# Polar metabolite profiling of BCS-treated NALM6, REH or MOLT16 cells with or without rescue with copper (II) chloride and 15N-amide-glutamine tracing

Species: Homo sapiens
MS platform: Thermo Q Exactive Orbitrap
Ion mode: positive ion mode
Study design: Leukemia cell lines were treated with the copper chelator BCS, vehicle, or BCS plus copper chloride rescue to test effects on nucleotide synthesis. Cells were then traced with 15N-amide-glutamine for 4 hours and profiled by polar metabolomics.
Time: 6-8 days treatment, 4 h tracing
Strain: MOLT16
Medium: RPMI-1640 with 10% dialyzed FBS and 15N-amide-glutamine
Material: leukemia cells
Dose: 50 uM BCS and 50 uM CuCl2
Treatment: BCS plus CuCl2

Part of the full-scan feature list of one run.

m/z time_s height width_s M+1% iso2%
390.059 531 2.1e5 16 - -
258.132 531 1.8e5 10 - -
293.010 531 1.7e5 13 - -
243.134 531 1.1e5 7 - -
97.064 533 7.4e5 12 - -
251.123 533 4.7e5 13 - -
284.105 533 2.9e5 13 - -
162.090 533 2.3e5 10 - -
126.087 533 1.8e5 13 - -
384.093 533 1.6e5 24 - -
218.140 533 1.6e5 24 - -
108.056 533 1.5e5 30 - -
288.054 533 1.4e5 12 - -
221.151 533 1.1e5 13 - -
158.045 533 8.2e4 18 - -
130.063 534 9.5e5 10 - -
258.098 534 9.0e5 13 - -
362.083 534 4.1e5 15 - -
408.112 534 2.7e5 18 - -
189.196 534 2.3e5 21 - -
461.358 534 2.2e5 21 - -
310.124 534 1.6e5 18 - -
457.303 534 1.5e5 15 - -
444.378 534 1.4e5 22 - -
163.133 534 1.4e5 15 - -
460.203 534 1.3e5 13 - -
164.067 534 1.3e5 27 - -
405.207 534 1.2e5 9 - -
279.090 534 1.2e5 24 - -
168.133 534 8.2e4 7 - -
124.093 537 8.1e5 77 - -
100.087 537 3.1e5 35 - -
102.091 537 1.7e5 85 - -
166.109 539 8.4e5 65 - -
97.064 539 8.2e5 9 - -
99.068 539 7.1e5 9 - -
144.077 539 6.0e5 27 - -
72.068 539 6.0e5 7 - -
430.108 539 4.5e5 13 - -
149.095 539 3.9e5 7 - -
367.037 539 3.6e5 15 - -
419.081 539 2.8e5 9 - -
380.081 539 2.7e5 22 - -
391.097 539 2.1e5 21 - -
97.040 539 1.8e5 37 - -
123.041 539 1.7e5 27 - -
361.086 539 1.7e5 16 - -
197.123 539 1.6e5 60 - -
209.140 539 1.6e5 13 - -
198.135 539 1.4e5 21 - -
166.134 539 1.4e5 13 - -
200.184 539 1.3e5 25 - -
178.098 539 1.3e5 12 - -
186.124 539 1.2e5 10 - -
258.060 539 1.2e5 12 - -
166.117 539 1.2e5 18 - -
329.004 539 1.1e5 15 - -
188.103 539 7.9e4 7 - -
144.113 540 6.0e5 25 - -
147.076 540 4.5e5 7 - -
154.134 540 4.3e5 27 - -
104.090 540 3.8e5 22 - -
124.096 540 2.3e5 10 - -
187.119 540 1.7e5 31 - -
72.081 540 1.6e5 12 - -
173.103 540 1.5e5 21 - -
201.099 540 1.2e5 10 - -
224.150 540 1.1e5 22 - -
155.118 540 1.0e5 13 - -
172.143 540 9.1e4 6 - -
210.098 540 7.8e4 12 - -
665.118 542 8.8e5 18 - -
118.079 542 5.5e5 16 - -
348.069 542 4.9e5 9 - -
323.093 542 3.9e5 16 - -
214.032 542 1.6e5 7 - -
379.097 542 1.3e5 12 - -
327.007 542 1.2e5 38 - -
226.130 542 1.2e5 18 - -
395.993 542 9.9e4 21 - -
163.050 542 8.9e4 12 - -
197.140 543 1.8e5 19 - -
228.110 543 1.5e5 9 - -
237.108 543 1.4e5 9 - -
156.150 543 1.3e5 10 - -
212.151 543 1.1e5 27 - -
181.109 545 8.3e5 103 - -
155.129 545 8.2e5 96 - -
152.118 545 7.6e5 25 - -
129.102 545 7.1e5 71 - -
146.093 545 7.0e5 18 - -
158.093 545 4.7e5 22 - -
157.109 545 3.2e5 28 - -
210.135 545 2.9e5 56 - -
185.104 545 2.8e5 28 - -
181.145 545 2.8e5 22 - -
173.140 545 2.5e5 90 - -
185.140 545 2.5e5 12 - -
142.134 545 2.2e5 32 - -
160.108 545 2.1e5 32 - -
170.129 545 2.1e5 57 - -
130.134 545 2.0e5 18 - -
193.145 545 1.8e5 34 - -
158.129 545 1.7e5 34 - -
171.161 545 1.4e5 16 - -
212.114 545 1.0e5 12 - -
235.130 545 8.6e4 13 - -
161.082 546 5.6e5 41 - -
183.088 546 5.3e5 91 - -
182.104 546 2.3e5 140 - -
88.022 546 1.7e5 47 - -
141.103 546 1.4e5 62 - -
151.087 546 1.3e5 37 - -
105.066 546 1.1e5 13 - -
124.051 548 5.7e5 29 - -
124.094 548 4.9e5 44 - -
75.055 548 4.4e5 24 - -
102.074 548 1.8e5 25 - -
176.106 548 1.7e5 46 - -
130.044 549 8.1e5 13 - -
73.790 549 1.6e5 12 - -
126.066 551 9.4e5 18 - -
309.064 551 9.1e5 7 - -
123.055 551 8.7e5 19 - -
156.066 551 8.4e5 10 - -
185.092 551 8.2e5 7 - -
125.071 551 8.0e5 140 - -
247.092 551 7.4e5 9 - -
152.082 551 7.0e5 21 - -
102.066 551 7.0e5 9 - -
231.097 551 6.6e5 6 - -
166.098 551 6.3e5 87 - -
143.082 551 6.0e5 7 - -
156.029 551 5.7e5 7 - -
185.056 551 5.6e5 13 - -
170.093 551 5.6e5 22 - -
161.092 551 5.4e5 7 - -
168.113 551 5.4e5 21 - -
156.113 551 5.4e5 35 - -
73.076 551 5.3e5 21 - -
129.066 551 5.1e5 7 - -
254.095 551 5.1e5 9 - -
155.082 551 4.7e5 13 - -
137.071 551 4.7e5 15 - -
173.056 551 4.5e5 19 - -
131.082 551 4.4e5 21 - -
217.082 551 4.4e5 6 - -
183.124 551 4.4e5 91 - -
441.162 551 4.3e5 6 - -
184.108 551 3.7e5 6 - -
105.110 551 3.6e5 26 - -
182.093 551 3.5e5 26 - -
168.077 551 3.4e5 12 - -
274.103 551 3.1e5 15 - -
180.096 551 3.1e5 43 - -
157.097 551 2.9e5 10 - -
125.107 551 2.8e5 10 - -
135.081 551 2.8e5 37 - -
186.088 551 2.8e5 6 - -
222.135 551 2.5e5 10 - -
172.108 551 2.5e5 18 - -
209.103 551 2.4e5 13 - -
180.113 551 2.3e5 74 - -
211.119 551 2.2e5 27 - -
164.118 551 2.2e5 13 - -
103.050 551 2.1e5 35 - -
100.051 551 2.0e5 21 - -
141.114 551 2.0e5 94 - -
191.129 551 2.0e5 104 - -
281.061 551 1.9e5 43 - -
305.097 551 1.8e5 13 - -
90.091 551 1.7e5 32 - -
128.071 551 1.6e5 9 - -
72.044 551 1.4e5 35 - -
184.073 551 1.3e5 9 - -
243.135 551 1.3e5 26 - -
135.077 551 1.2e5 16 - -
113.071 552 9.0e5 27 - -
117.066 552 6.0e5 27 - -
197.104 552 5.5e5 57 - -
236.076 552 4.8e5 18 - -
418.960 552 4.5e5 6 - -
117.102 552 3.7e5 22 - -
266.086 552 3.3e5 19 - -
116.082 552 3.2e5 31 - -
219.061 552 3.1e5 22 - -
393.289 552 1.3e5 38 - -
113.107 553 9.2e5 24 - -
202.109 553 6.5e5 82 - -
201.051 553 4.5e5 10 - -
437.091 553 4.3e5 10 - -
164.101 553 3.5e5 90 - -
508.123 553 3.1e5 15 - -
183.040 553 2.3e5 15 - -
113.023 553 2.3e5 23 - -
109.063 553 2.3e5 34 - -
162.090 553 2.2e5 47 - -
420.318 553 2.2e5 140 - -
86.084 553 2.2e5 28 - -
285.107 553 1.9e5 13 - -
